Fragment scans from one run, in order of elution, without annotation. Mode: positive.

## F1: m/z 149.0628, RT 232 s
```text
mz[149.0625] = 100
mz[105.0350] = 25
mz[106.0403] = 13
mz[115.9671] = 3
mz[106.0546] = 3
mz[87.0435] = 3
mz[112.9072] = 3
```

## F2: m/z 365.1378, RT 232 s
```text
mz[365.1373] = 100
mz[363.1754] = 35
mz[281.1414] = 23
mz[141.0931] = 22
mz[207.1082] = 20
mz[347.2302] = 18
mz[111.0833] = 18
mz[209.1152] = 15
mz[363.2365] = 14
mz[347.6980] = 13
mz[125.0966] = 13
mz[250.1647] = 12
mz[193.0120] = 12
mz[155.0696] = 12
mz[126.1036] = 11
mz[123.1168] = 11
mz[167.1148] = 11
mz[207.1360] = 11
```

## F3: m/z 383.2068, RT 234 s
```text
mz[99.0482] = 100
mz[125.0979] = 94
mz[209.1196] = 92
mz[363.1771] = 84
mz[383.2011] = 84
mz[367.2170] = 83
mz[364.2108] = 78
mz[381.1892] = 75
mz[163.1149] = 74
mz[364.2450] = 74
mz[327.2379] = 73
mz[214.1272] = 72
mz[351.2255] = 71
mz[267.1568] = 58
mz[95.0865] = 57
mz[349.1990] = 56
mz[281.1381] = 56
mz[366.2268] = 55
```

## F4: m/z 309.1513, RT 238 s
```text
mz[309.1500] = 100
mz[290.2122] = 62
mz[95.0872] = 48
mz[291.1916] = 45
mz[131.0549] = 41
mz[293.1756] = 32
mz[291.1576] = 30
mz[147.1170] = 30
mz[307.1583] = 26
mz[162.0692] = 25
mz[307.1956] = 25
mz[249.1297] = 25
mz[293.2141] = 24
mz[275.2021] = 23
mz[142.0807] = 22
mz[76.0415] = 21
mz[215.0958] = 21
mz[229.0864] = 21
```

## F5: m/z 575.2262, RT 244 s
```text
mz[337.1072] = 100
mz[261.1130] = 47
mz[278.1927] = 31
mz[338.1098] = 24
mz[262.1144] = 11
mz[339.1129] = 11
mz[233.1375] = 9
mz[279.1972] = 9
mz[365.1358] = 9
mz[234.1407] = 8
mz[365.1450] = 7
mz[191.0878] = 7
mz[572.2824] = 5
mz[278.2241] = 4
mz[363.2623] = 4
mz[400.1225] = 4
mz[463.2589] = 4
mz[494.2049] = 4
```

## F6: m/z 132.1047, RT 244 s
```text
mz[132.1035] = 100
mz[105.0723] = 43
mz[86.0991] = 27
mz[87.1085] = 23
mz[87.0955] = 11
```

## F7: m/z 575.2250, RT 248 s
```text
mz[337.1063] = 100
mz[261.1132] = 33
mz[338.1086] = 18
mz[278.1937] = 12
mz[279.2018] = 8
mz[365.1403] = 7
mz[573.3160] = 6
mz[262.1160] = 6
mz[573.2574] = 5
mz[366.1417] = 5
mz[554.3600] = 5
mz[523.3038] = 5
mz[339.1145] = 5
mz[149.0619] = 5
mz[263.1212] = 5
mz[539.2809] = 4
mz[543.3047] = 4
mz[209.1617] = 4
```

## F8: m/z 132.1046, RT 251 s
```text
mz[132.1049] = 100
mz[86.0991] = 14
mz[91.0538] = 9
mz[80.1102] = 6
```

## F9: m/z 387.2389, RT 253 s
```text
mz[387.2360] = 100
mz[97.1019] = 54
mz[183.1001] = 47
mz[171.1050] = 43
mz[125.0973] = 42
mz[385.2228] = 42
mz[368.2456] = 41
mz[165.0951] = 37
mz[105.0723] = 36
mz[351.2235] = 36
mz[385.2590] = 35
mz[369.1995] = 35
mz[367.2204] = 33
mz[341.2158] = 32
mz[199.1046] = 32
mz[155.1042] = 30
mz[139.0405] = 29
mz[119.0897] = 29
```

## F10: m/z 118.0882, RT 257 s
```text
mz[118.0888] = 100
mz[76.5495] = 28
```

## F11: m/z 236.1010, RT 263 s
```text
mz[236.1002] = 100
mz[209.0491] = 38
mz[227.0648] = 23
mz[168.0926] = 20
mz[142.0473] = 18
mz[157.0536] = 18
mz[91.0556] = 18
mz[177.1360] = 18
mz[135.0796] = 18
mz[105.0457] = 17
mz[111.1209] = 16
mz[125.1001] = 16
mz[171.1163] = 16
mz[187.0710] = 16
mz[219.0640] = 16
mz[163.0842] = 16
mz[97.0680] = 15
mz[107.0888] = 15
```

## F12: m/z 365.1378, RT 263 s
```text
mz[365.1382] = 100
mz[137.1025] = 18
mz[348.2575] = 18
mz[237.0126] = 18
mz[346.2499] = 15
mz[363.1761] = 15
mz[349.2265] = 14
mz[125.0987] = 11
mz[146.1083] = 11
mz[251.1747] = 11
mz[107.0518] = 11
mz[234.1524] = 11
mz[135.1222] = 10
mz[197.0538] = 10
mz[363.2064] = 10
mz[304.1586] = 10
mz[167.1070] = 10
mz[217.2026] = 10
```

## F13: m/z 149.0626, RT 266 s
```text
mz[149.0625] = 100
mz[105.0355] = 21
mz[130.9850] = 7
mz[118.1177] = 6
mz[106.0368] = 6
mz[93.9849] = 6
mz[92.9950] = 4
```

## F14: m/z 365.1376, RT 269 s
```text
mz[365.1367] = 100
mz[363.1986] = 18
mz[363.1891] = 17
mz[105.0742] = 14
mz[137.0947] = 12
mz[234.0764] = 12
mz[263.1342] = 12
mz[147.0831] = 12
mz[284.1054] = 12
mz[95.0884] = 11
mz[219.1228] = 11
mz[270.1877] = 11
mz[349.2563] = 11
mz[148.1239] = 11
mz[150.1047] = 11
mz[196.1368] = 10
mz[199.0989] = 10
mz[319.1846] = 10
```

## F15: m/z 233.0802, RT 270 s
```text
mz[233.0803] = 100
mz[95.0896] = 13
mz[135.0542] = 11
mz[133.0954] = 9
mz[97.0641] = 8
mz[115.0079] = 8
mz[164.0147] = 8
mz[217.1441] = 8
mz[182.1126] = 8
mz[192.1457] = 8
mz[143.0394] = 8
mz[175.0758] = 8
mz[99.0482] = 7
mz[219.1096] = 7
mz[183.0715] = 7
mz[148.0490] = 7
mz[174.0646] = 7
mz[191.0451] = 7
```

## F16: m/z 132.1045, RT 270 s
```text
mz[132.1044] = 100
mz[86.0967] = 46
mz[77.0250] = 16
mz[85.9619] = 13
```

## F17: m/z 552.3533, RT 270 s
```text
mz[552.3525] = 100
mz[290.2137] = 43
mz[549.3034] = 40
mz[291.2149] = 22
mz[363.2201] = 21
mz[181.1241] = 20
mz[493.2810] = 19
mz[535.3372] = 19
mz[245.1391] = 18
mz[121.0653] = 17
mz[240.1585] = 17
mz[249.1845] = 16
mz[292.2261] = 16
mz[345.1719] = 16
mz[501.3222] = 16
mz[171.1024] = 16
mz[133.1017] = 15
mz[518.3259] = 15
```

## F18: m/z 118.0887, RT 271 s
```text
mz[118.0890] = 100
mz[101.0584] = 11
```

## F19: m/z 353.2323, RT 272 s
```text
mz[353.2316] = 100
mz[351.2209] = 67
mz[184.0762] = 30
mz[319.1870] = 29
mz[149.0602] = 28
mz[335.2207] = 27
mz[261.1163] = 25
mz[95.0884] = 24
mz[187.0990] = 24
mz[213.0974] = 23
mz[119.0860] = 23
mz[151.1007] = 23
mz[251.1339] = 23
mz[319.2415] = 22
mz[167.1379] = 22
mz[163.1162] = 22
mz[280.2454] = 21
mz[133.1055] = 20
```

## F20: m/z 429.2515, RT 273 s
```text
mz[429.2544] = 100
mz[395.2814] = 66
mz[411.2408] = 59
mz[271.1581] = 47
mz[393.2355] = 47
mz[125.0991] = 46
mz[377.2676] = 42
mz[165.1308] = 41
mz[396.2802] = 39
mz[413.2526] = 37
mz[227.1293] = 37
mz[395.2485] = 35
mz[135.0791] = 33
mz[175.0556] = 32
mz[107.0890] = 31
mz[427.2675] = 31
mz[111.0436] = 31
mz[254.0882] = 29
```

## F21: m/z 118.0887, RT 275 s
```text
mz[118.0888] = 100
mz[90.0211] = 12
mz[90.1154] = 11
```

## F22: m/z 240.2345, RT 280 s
```text
mz[240.2348] = 100
mz[163.0768] = 20
mz[105.0353] = 6
mz[109.1019] = 4
mz[95.0932] = 3
mz[164.0871] = 3
mz[165.1632] = 3
mz[183.1773] = 3
mz[219.1377] = 3
mz[195.0999] = 2
mz[221.1230] = 2
mz[230.1065] = 2
mz[89.8947] = 2
mz[183.0394] = 2
mz[184.1779] = 2
mz[217.1208] = 2
mz[111.0456] = 2
mz[169.1330] = 2
```

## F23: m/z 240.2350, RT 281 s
```text
mz[240.2352] = 100
mz[163.0775] = 11
mz[105.0371] = 9
mz[109.1038] = 6
mz[95.0884] = 6
mz[139.0780] = 3
mz[105.0050] = 3
mz[220.0685] = 3
mz[221.1547] = 3
mz[181.1241] = 3
mz[183.1904] = 3
mz[197.1571] = 3
mz[94.0658] = 3
mz[147.1217] = 3
mz[164.0879] = 3
mz[79.0550] = 2
mz[151.0805] = 2
mz[224.1984] = 2
```

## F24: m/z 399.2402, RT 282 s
```text
mz[227.1288] = 100
mz[228.1385] = 70
mz[277.2353] = 70
mz[171.1008] = 69
mz[397.1768] = 65
mz[109.1060] = 61
mz[383.2228] = 52
mz[397.2340] = 52
mz[179.1099] = 51
mz[114.0676] = 48
mz[217.1324] = 48
mz[125.1001] = 47
mz[305.2310] = 46
mz[165.1022] = 44
mz[193.1461] = 42
mz[267.1389] = 42
mz[383.2489] = 42
mz[194.0573] = 42
```

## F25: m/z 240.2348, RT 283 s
```text
mz[240.2347] = 100
mz[163.0763] = 21
mz[105.0353] = 16
mz[107.0882] = 9
mz[199.0204] = 8
mz[91.0518] = 8
mz[107.0683] = 7
mz[149.0302] = 7
mz[183.1780] = 7
mz[133.0955] = 7
mz[194.1293] = 7
mz[158.0692] = 7
mz[84.9677] = 6
mz[139.0780] = 6
mz[165.1266] = 6
mz[169.0864] = 6
mz[211.1403] = 6
mz[113.1015] = 6
```

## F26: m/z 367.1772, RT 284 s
```text
mz[149.0621] = 100
mz[201.1160] = 54
mz[105.0360] = 45
mz[365.1399] = 31
mz[150.0649] = 24
mz[202.1179] = 15
mz[365.1983] = 9
mz[349.2022] = 8
mz[169.0890] = 8
mz[106.0393] = 8
mz[183.1060] = 7
mz[350.1783] = 7
mz[340.3094] = 6
mz[322.1499] = 6
mz[186.8998] = 6
mz[348.2480] = 6
mz[365.2330] = 6
mz[245.1388] = 6
```

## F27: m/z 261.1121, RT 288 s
```text
mz[261.1116] = 100
mz[254.0971] = 12
mz[217.0765] = 12
mz[207.1413] = 12
mz[81.0719] = 12
mz[132.0333] = 11
mz[231.1234] = 10
mz[123.0791] = 10
mz[109.1017] = 10
mz[219.0579] = 10
mz[97.0659] = 10
mz[185.1022] = 10
mz[117.0139] = 10
mz[95.0883] = 9
mz[161.1101] = 9
mz[185.0562] = 9
mz[98.9097] = 9
mz[83.0491] = 9
```

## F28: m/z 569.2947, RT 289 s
```text
mz[569.2936] = 100
mz[553.3406] = 8
mz[567.3053] = 8
mz[451.2671] = 7
mz[133.1046] = 7
mz[293.1830] = 7
mz[228.1324] = 7
mz[252.1680] = 6
mz[325.1608] = 6
mz[203.1158] = 6
mz[180.1035] = 6
mz[359.1833] = 6
mz[205.1283] = 6
mz[171.1062] = 6
mz[297.1308] = 6
mz[197.1263] = 6
mz[217.1396] = 6
mz[468.3290] = 6
```

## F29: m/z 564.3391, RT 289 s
```text
mz[227.1296] = 100
mz[385.3101] = 93
mz[171.1002] = 70
mz[529.3000] = 55
mz[561.3422] = 55
mz[125.0968] = 52
mz[360.2192] = 52
mz[562.3593] = 51
mz[392.2087] = 50
mz[199.1078] = 48
mz[213.1640] = 48
mz[341.2042] = 47
mz[401.2204] = 47
mz[373.1807] = 46
mz[337.1660] = 45
mz[251.1284] = 45
mz[511.2867] = 44
mz[245.1419] = 43
```

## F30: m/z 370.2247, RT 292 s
```text
mz[187.1351] = 100
mz[149.0632] = 58
mz[105.0366] = 35
mz[353.1935] = 33
mz[211.1014] = 24
mz[188.1356] = 24
mz[291.1616] = 23
mz[150.0624] = 22
mz[243.1294] = 18
mz[125.0942] = 17
mz[167.1082] = 17
mz[93.0927] = 16
mz[370.2241] = 16
mz[156.0637] = 16
mz[254.1162] = 16
mz[212.1002] = 16
mz[121.0455] = 15
mz[243.2115] = 15
```

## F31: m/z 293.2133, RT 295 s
```text
mz[293.2174] = 100
mz[275.2039] = 91
mz[277.2187] = 80
mz[133.1042] = 64
mz[167.1455] = 43
mz[258.2141] = 35
mz[191.1427] = 33
mz[206.1756] = 33
mz[173.1403] = 32
mz[196.1089] = 32
mz[127.1144] = 32
mz[233.1579] = 31
mz[119.0864] = 30
mz[109.1038] = 30
mz[149.1316] = 30
mz[219.9799] = 30
mz[95.0496] = 29
mz[137.1389] = 29
```

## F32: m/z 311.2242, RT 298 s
```text
mz[293.2123] = 100
mz[99.0828] = 81
mz[275.2062] = 78
mz[277.2210] = 77
mz[111.0498] = 74
mz[309.2061] = 62
mz[135.1213] = 60
mz[201.1377] = 54
mz[95.0892] = 51
mz[121.1025] = 51
mz[295.1943] = 49
mz[157.0853] = 47
mz[257.1968] = 46
mz[276.2103] = 46
mz[177.1291] = 42
mz[167.1122] = 42
mz[111.0791] = 40
mz[143.0847] = 40
```

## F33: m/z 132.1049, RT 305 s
```text
mz[132.1044] = 100
mz[86.0986] = 62
mz[114.9695] = 8
mz[87.0990] = 7
mz[116.9172] = 2
```

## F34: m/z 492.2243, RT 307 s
```text
mz[149.0626] = 100
mz[163.0782] = 96
mz[117.0948] = 47
mz[149.0271] = 40
mz[193.0898] = 28
mz[105.0372] = 25
mz[237.0791] = 22
mz[341.1057] = 21
mz[233.0800] = 18
mz[193.1234] = 16
mz[490.3031] = 16
mz[475.3458] = 15
mz[307.2415] = 13
mz[457.3346] = 13
mz[290.2091] = 13
mz[150.0664] = 12
mz[269.1954] = 12
mz[342.1130] = 11
```

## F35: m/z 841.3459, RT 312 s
```text
mz[841.3470] = 100
mz[721.3044] = 16
mz[781.3289] = 16
mz[227.1311] = 14
mz[837.3818] = 12
mz[839.4407] = 12
mz[525.3196] = 11
mz[838.4867] = 11
mz[661.2831] = 10
mz[662.2878] = 10
mz[165.0909] = 10
mz[783.3420] = 9
mz[341.2105] = 9
mz[513.2945] = 9
mz[415.2134] = 9
mz[782.3248] = 8
mz[297.1208] = 8
mz[289.1819] = 8
```

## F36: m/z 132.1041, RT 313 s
```text
mz[132.1047] = 100
mz[86.0983] = 63
mz[86.8766] = 5
```

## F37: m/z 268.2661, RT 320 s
```text
mz[268.2663] = 100
mz[85.0684] = 26
mz[231.2172] = 26
mz[109.0997] = 24
mz[231.1760] = 20
mz[135.1231] = 18
mz[203.1895] = 17
mz[91.0518] = 17
mz[193.1168] = 17
mz[174.2010] = 16
mz[249.2212] = 16
mz[251.2012] = 16
mz[152.1500] = 16
mz[97.0687] = 15
mz[97.1052] = 15
mz[190.8418] = 15
mz[191.1852] = 15
mz[213.1268] = 15
```

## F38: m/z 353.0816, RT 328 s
```text
mz[353.0833] = 100
mz[351.2206] = 29
mz[206.1301] = 17
mz[334.2422] = 13
mz[113.0678] = 13
mz[125.1121] = 13
mz[152.9333] = 13
mz[135.0480] = 13
mz[351.1313] = 13
mz[151.0928] = 12
mz[306.3016] = 12
mz[315.1891] = 12
mz[329.7257] = 12
mz[121.1025] = 12
mz[161.1306] = 11
mz[195.1382] = 11
mz[191.1826] = 11
mz[261.2192] = 11
```

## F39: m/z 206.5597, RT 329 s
```text
mz[105.0361] = 100
mz[195.0499] = 47
mz[160.9919] = 44
mz[197.0185] = 24
mz[106.0372] = 18
mz[179.0056] = 18
mz[196.1266] = 15
mz[133.0657] = 14
mz[186.0449] = 12
mz[109.1040] = 10
mz[187.0195] = 10
mz[204.0605] = 10
mz[149.1273] = 10
mz[161.0170] = 10
mz[194.9722] = 10
mz[142.0735] = 10
mz[147.1073] = 10
mz[161.9958] = 10
```

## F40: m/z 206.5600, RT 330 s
```text
mz[105.0368] = 100
mz[195.0510] = 64
mz[179.0046] = 44
mz[160.9936] = 40
mz[106.0587] = 19
mz[197.0154] = 18
mz[151.0805] = 14
mz[193.0534] = 13
mz[196.1261] = 13
mz[142.9467] = 12
mz[97.1072] = 11
mz[164.9785] = 11
mz[111.0833] = 10
mz[106.0403] = 10
mz[200.9883] = 10
mz[166.0244] = 8
mz[110.1049] = 8
mz[180.0049] = 7
```

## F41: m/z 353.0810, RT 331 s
```text
mz[353.0783] = 100
mz[105.0355] = 19
mz[351.2119] = 19
mz[317.2115] = 17
mz[123.1146] = 15
mz[337.2484] = 14
mz[91.0651] = 13
mz[107.0909] = 12
mz[315.1595] = 12
mz[223.1371] = 12
mz[257.1707] = 12
mz[325.1753] = 12
mz[99.0443] = 11
mz[334.2334] = 11
mz[338.2809] = 11
mz[203.1839] = 11
mz[329.1339] = 11
mz[175.0732] = 11
```

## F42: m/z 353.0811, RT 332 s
```text
mz[353.0822] = 100
mz[319.2342] = 26
mz[329.3754] = 22
mz[333.2051] = 22
mz[154.0587] = 21
mz[97.1013] = 20
mz[213.0451] = 20
mz[335.2675] = 20
mz[283.2502] = 19
mz[289.2233] = 19
mz[151.1073] = 18
mz[121.1046] = 18
mz[291.2134] = 18
mz[123.1145] = 17
mz[331.1969] = 17
mz[149.1326] = 17
mz[291.2253] = 17
mz[97.0656] = 17
```

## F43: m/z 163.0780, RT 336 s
```text
mz[105.0350] = 100
mz[163.0798] = 74
mz[106.0443] = 15
```

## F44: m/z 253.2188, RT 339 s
```text
mz[109.1037] = 100
mz[111.1259] = 69
mz[199.0621] = 69
mz[125.1007] = 64
mz[135.1178] = 64
mz[235.2095] = 62
mz[109.0663] = 60
mz[166.1368] = 59
mz[217.1945] = 59
mz[239.1364] = 59
mz[235.0960] = 58
mz[85.1050] = 58
mz[165.1314] = 56
mz[169.0550] = 53
mz[193.1856] = 53
mz[83.0890] = 53
mz[107.0866] = 53
mz[171.1004] = 52
```

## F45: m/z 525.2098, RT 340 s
```text
mz[525.2098] = 100
mz[261.1133] = 22
mz[305.1006] = 18
mz[337.1046] = 15
mz[409.1289] = 14
mz[404.1836] = 9
mz[360.2792] = 9
mz[262.1202] = 9
mz[523.2944] = 8
mz[99.0462] = 8
mz[469.3174] = 8
mz[523.3237] = 7
mz[489.2843] = 7
mz[252.2012] = 6
mz[359.1925] = 6
mz[215.1508] = 6
mz[262.1481] = 6
mz[280.1519] = 5
```

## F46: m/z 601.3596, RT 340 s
```text
mz[337.1092] = 100
mz[149.0607] = 92
mz[227.1309] = 89
mz[413.2526] = 80
mz[415.2340] = 75
mz[584.3492] = 63
mz[583.3435] = 62
mz[414.2596] = 53
mz[125.0973] = 44
mz[397.2230] = 39
mz[599.3292] = 37
mz[205.1179] = 34
mz[183.1051] = 32
mz[126.0676] = 32
mz[141.0917] = 30
mz[288.2581] = 28
mz[599.4194] = 28
mz[171.1049] = 28
```

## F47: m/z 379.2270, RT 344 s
```text
mz[175.0185] = 100
mz[379.2283] = 91
mz[249.0927] = 60
mz[193.0285] = 56
mz[323.1644] = 26
mz[305.1556] = 26
mz[250.0935] = 14
mz[324.1615] = 10
mz[194.0334] = 7
mz[149.0606] = 7
mz[83.0890] = 7
mz[121.1069] = 6
mz[350.1969] = 5
mz[306.1560] = 5
mz[349.6652] = 5
mz[176.0230] = 4
mz[195.1221] = 4
mz[336.1711] = 4
```

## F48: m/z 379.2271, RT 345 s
```text
mz[175.0184] = 100
mz[379.2275] = 42
mz[249.0923] = 39
mz[193.0285] = 27
mz[305.1557] = 17
mz[323.1623] = 12
mz[377.2831] = 11
mz[337.1042] = 11
mz[189.1128] = 10
mz[370.2240] = 9
mz[105.0482] = 9
mz[253.1854] = 9
mz[267.1025] = 9
mz[286.1056] = 9
mz[98.1067] = 8
mz[151.1148] = 8
mz[187.0165] = 8
mz[229.7896] = 8
```

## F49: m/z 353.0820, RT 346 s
```text
mz[331.1958] = 100
mz[351.1251] = 86
mz[313.1878] = 67
mz[91.0542] = 59
mz[351.2161] = 45
mz[337.2467] = 39
mz[351.2692] = 36
mz[113.1002] = 33
mz[315.1776] = 31
mz[331.1526] = 31
mz[178.1267] = 29
mz[174.1405] = 28
mz[121.1045] = 28
mz[125.1008] = 28
mz[177.1676] = 28
mz[100.0776] = 27
mz[155.1115] = 27
mz[183.1763] = 27
```

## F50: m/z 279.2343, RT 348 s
```text
mz[279.2326] = 100
mz[233.1345] = 38
mz[109.1065] = 30
mz[93.0713] = 29
mz[95.0875] = 24
mz[91.0581] = 23
mz[205.1576] = 22
mz[263.1112] = 21
mz[169.1662] = 21
mz[191.0888] = 20
mz[121.1035] = 19
mz[263.2426] = 19
mz[131.0848] = 18
mz[163.0257] = 18
mz[83.0849] = 18
mz[149.0955] = 18
mz[81.0772] = 18
mz[277.2098] = 18
```

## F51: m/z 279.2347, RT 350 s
```text
mz[279.2305] = 100
mz[223.0798] = 63
mz[251.0737] = 53
mz[243.2112] = 44
mz[261.2246] = 38
mz[95.0885] = 37
mz[81.0773] = 33
mz[123.1189] = 31
mz[233.1309] = 31
mz[161.9995] = 26
mz[191.0877] = 26
mz[155.1040] = 26
mz[134.1040] = 26
mz[97.1012] = 25
mz[263.2049] = 25
mz[133.1045] = 24
mz[121.1067] = 23
mz[123.0858] = 23
```

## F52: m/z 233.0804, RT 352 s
```text
mz[233.0819] = 100
mz[191.1220] = 19
mz[81.0505] = 16
mz[164.9886] = 16
mz[207.1215] = 15
mz[95.0864] = 15
mz[161.1314] = 14
mz[179.0065] = 14
mz[215.0810] = 14
mz[209.1318] = 14
mz[103.0565] = 14
mz[194.8250] = 13
mz[149.0981] = 13
mz[143.1131] = 12
mz[214.0909] = 12
mz[113.9614] = 10
mz[84.1086] = 9
mz[160.9967] = 9
```

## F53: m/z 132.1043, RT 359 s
```text
mz[132.1046] = 100
mz[86.0986] = 67
mz[105.0680] = 12
mz[87.0999] = 11
mz[130.1647] = 11
```

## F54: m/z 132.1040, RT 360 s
```text
mz[132.1056] = 100
mz[86.0984] = 51
mz[87.1027] = 12
```

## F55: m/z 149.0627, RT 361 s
```text
mz[149.0618] = 100
mz[105.0364] = 62
mz[133.8739] = 6
mz[130.9689] = 5
mz[95.0166] = 4
```

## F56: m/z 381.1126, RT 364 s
```text
mz[381.1123] = 100
mz[365.2707] = 10
mz[345.2298] = 9
mz[153.1349] = 7
mz[170.1037] = 6
mz[224.2192] = 6
mz[109.0665] = 6
mz[379.2367] = 6
mz[114.0591] = 6
mz[207.1816] = 6
mz[270.1844] = 6
mz[86.0983] = 6
mz[164.1547] = 6
mz[186.0556] = 6
mz[237.1551] = 6
mz[163.0817] = 6
mz[180.1436] = 6
mz[189.1321] = 5
```

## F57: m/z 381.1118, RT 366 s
```text
mz[381.1130] = 100
mz[329.2491] = 11
mz[109.1038] = 9
mz[96.0912] = 8
mz[91.0556] = 8
mz[276.1704] = 8
mz[87.0452] = 8
mz[207.1043] = 8
mz[116.0728] = 7
mz[165.0703] = 7
mz[163.0741] = 7
mz[211.1055] = 7
mz[327.3618] = 7
mz[333.2287] = 7
mz[239.2026] = 7
mz[121.0674] = 6
mz[149.0787] = 6
mz[105.0396] = 6
```

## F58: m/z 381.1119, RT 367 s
```text
mz[381.1125] = 100
mz[363.3010] = 14
mz[100.0715] = 8
mz[133.1067] = 8
mz[193.0282] = 7
mz[252.0069] = 7
mz[277.2018] = 7
mz[307.2934] = 7
mz[125.0674] = 7
mz[178.1691] = 7
mz[379.2403] = 7
mz[177.1729] = 7
mz[230.1362] = 7
mz[290.1884] = 7
mz[379.3364] = 7
mz[322.3099] = 6
mz[379.2854] = 6
mz[251.2375] = 6
```

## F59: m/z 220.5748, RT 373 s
```text
mz[105.0363] = 100
mz[209.0654] = 91
mz[106.0381] = 68
mz[163.0763] = 58
mz[218.0792] = 49
mz[178.9991] = 45
mz[154.0561] = 43
mz[74.9749] = 41
mz[178.1123] = 38
mz[161.0179] = 35
mz[135.1210] = 33
mz[197.0169] = 31
mz[216.0263] = 31
mz[93.0734] = 30
mz[194.9746] = 28
mz[219.0226] = 28
mz[219.0490] = 28
mz[160.9921] = 27
```

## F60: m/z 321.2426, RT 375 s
```text
mz[321.2434] = 100
mz[263.2409] = 14
mz[281.2633] = 12
mz[245.2275] = 10
mz[319.2155] = 9
mz[279.2509] = 9
mz[285.8265] = 9
mz[319.2251] = 8
mz[259.1698] = 7
mz[119.0864] = 7
mz[312.1420] = 7
mz[303.2229] = 7
mz[121.1045] = 7
mz[125.1341] = 7
mz[182.1687] = 7
mz[111.0820] = 7
mz[135.1164] = 7
mz[167.1427] = 7
```

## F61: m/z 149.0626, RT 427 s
```text
mz[149.0623] = 100
mz[105.0356] = 13
mz[131.0735] = 6
mz[102.9274] = 6
```

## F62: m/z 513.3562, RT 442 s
```text
mz[397.2704] = 100
mz[513.3580] = 75
mz[511.3582] = 64
mz[455.3119] = 22
mz[398.2777] = 20
mz[439.2814] = 16
mz[493.4194] = 15
mz[511.3083] = 14
mz[475.2974] = 12
mz[456.3190] = 12
mz[249.1468] = 11
mz[411.2896] = 10
mz[99.0832] = 9
mz[307.1030] = 9
mz[201.0914] = 9
mz[283.2632] = 9
mz[510.3450] = 9
mz[217.1206] = 9
```

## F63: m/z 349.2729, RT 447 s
```text
mz[349.2737] = 100
mz[151.0997] = 20
mz[333.3003] = 14
mz[133.0900] = 8
mz[319.2269] = 7
mz[211.0245] = 7
mz[299.1179] = 6
mz[136.9783] = 6
mz[182.1097] = 6
mz[271.2668] = 6
mz[111.1229] = 6
mz[205.1948] = 6
mz[285.1917] = 6
mz[347.2676] = 6
mz[347.2231] = 6
mz[211.1516] = 5
mz[257.0557] = 5
mz[347.3416] = 5
```

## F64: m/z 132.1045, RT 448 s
```text
mz[86.0990] = 100
mz[132.1025] = 93
mz[111.0223] = 27
mz[87.0965] = 15
mz[109.0083] = 14
mz[115.9648] = 13
mz[113.9614] = 12
mz[118.9659] = 11
mz[100.0159] = 11
mz[125.9695] = 10
mz[104.0761] = 9
mz[126.9777] = 9
mz[124.9653] = 8
mz[91.0669] = 7
```

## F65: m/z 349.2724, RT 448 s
```text
mz[349.2754] = 100
mz[347.2576] = 46
mz[151.1021] = 37
mz[334.3109] = 36
mz[325.2056] = 35
mz[315.0499] = 28
mz[333.2986] = 28
mz[189.1648] = 26
mz[168.9828] = 25
mz[274.9692] = 25
mz[123.1176] = 24
mz[116.9946] = 24
mz[286.2604] = 24
mz[193.1416] = 24
mz[101.0624] = 23
mz[153.0561] = 23
mz[303.0986] = 22
mz[228.1083] = 21
```

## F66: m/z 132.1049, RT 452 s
```text
mz[132.1049] = 100
mz[86.0977] = 63
mz[105.0764] = 13
mz[95.0361] = 10
mz[100.0081] = 9
mz[102.8549] = 9
mz[113.0171] = 8
mz[119.9590] = 8
mz[115.0805] = 8
mz[120.0222] = 5
```

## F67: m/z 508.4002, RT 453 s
```text
mz[149.0618] = 100
mz[201.1142] = 86
mz[307.2639] = 84
mz[308.2652] = 65
mz[263.2383] = 54
mz[109.1048] = 53
mz[149.1363] = 53
mz[105.0352] = 52
mz[215.1774] = 51
mz[289.1675] = 48
mz[163.1149] = 46
mz[199.1469] = 44
mz[163.0793] = 43
mz[489.3817] = 43
mz[474.3369] = 43
mz[211.1047] = 41
mz[135.1200] = 39
mz[121.1041] = 38
```

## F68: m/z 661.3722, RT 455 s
```text
mz[337.1068] = 100
mz[347.2595] = 32
mz[338.1104] = 24
mz[348.2608] = 8
mz[659.4614] = 6
mz[146.1177] = 6
mz[658.4719] = 5
mz[643.4332] = 5
mz[657.4673] = 5
mz[339.1104] = 4
mz[97.1031] = 4
mz[395.2178] = 4
mz[653.4536] = 4
mz[340.1233] = 3
mz[197.1373] = 3
mz[302.2096] = 3
mz[336.2725] = 3
mz[153.1003] = 3
```

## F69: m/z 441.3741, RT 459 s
```text
mz[423.3630] = 100
mz[441.3705] = 85
mz[439.3182] = 52
mz[95.0884] = 50
mz[424.3641] = 47
mz[405.3479] = 43
mz[109.1045] = 39
mz[217.1983] = 37
mz[191.1816] = 36
mz[439.3602] = 32
mz[125.1002] = 32
mz[407.3588] = 25
mz[133.1013] = 24
mz[177.1698] = 21
mz[201.1644] = 19
mz[219.1738] = 18
mz[207.1802] = 18
mz[163.1495] = 17
```

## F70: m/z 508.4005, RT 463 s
```text
mz[149.0610] = 100
mz[493.4127] = 63
mz[323.2624] = 49
mz[151.1195] = 33
mz[123.0847] = 30
mz[109.1077] = 29
mz[133.0879] = 24
mz[81.0719] = 24
mz[453.2939] = 23
mz[221.1460] = 23
mz[105.0721] = 23
mz[489.3785] = 23
mz[187.1458] = 21
mz[125.0996] = 21
mz[139.1166] = 20
mz[215.1246] = 17
mz[219.2199] = 17
mz[113.0631] = 17
```

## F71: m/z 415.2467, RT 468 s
```text
mz[415.2477] = 100
mz[399.3181] = 22
mz[143.0725] = 19
mz[413.3335] = 17
mz[137.1356] = 15
mz[187.1496] = 12
mz[97.0651] = 11
mz[141.0903] = 11
mz[125.0632] = 10
mz[381.2997] = 10
mz[280.2449] = 9
mz[133.1021] = 9
mz[337.1844] = 9
mz[413.3798] = 8
mz[339.1801] = 8
mz[401.6536] = 8
mz[400.3440] = 8
mz[95.0921] = 8
```

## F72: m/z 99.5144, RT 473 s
```text
mz[97.0071] = 100
```

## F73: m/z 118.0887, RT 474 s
```text
mz[118.0886] = 100
mz[101.0582] = 19
```

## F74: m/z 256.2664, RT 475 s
```text
mz[256.2672] = 100
mz[237.2223] = 17
mz[138.0552] = 13
mz[192.2172] = 13
mz[163.0769] = 13
mz[99.1154] = 12
mz[219.2092] = 12
mz[195.1807] = 12
mz[209.1974] = 11
mz[239.1458] = 11
mz[95.0922] = 11
mz[238.2522] = 10
mz[129.8791] = 10
mz[128.1429] = 9
mz[109.0913] = 9
mz[242.0998] = 9
mz[233.8999] = 8
mz[196.2146] = 8
```

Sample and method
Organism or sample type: Homo sapiens
Mass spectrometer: maXis
Preparation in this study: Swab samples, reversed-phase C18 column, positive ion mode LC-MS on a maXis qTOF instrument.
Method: C18 column, positive mode, maXis
Material: swab, ear
Dataset: Surferbiome Morocco
Accession: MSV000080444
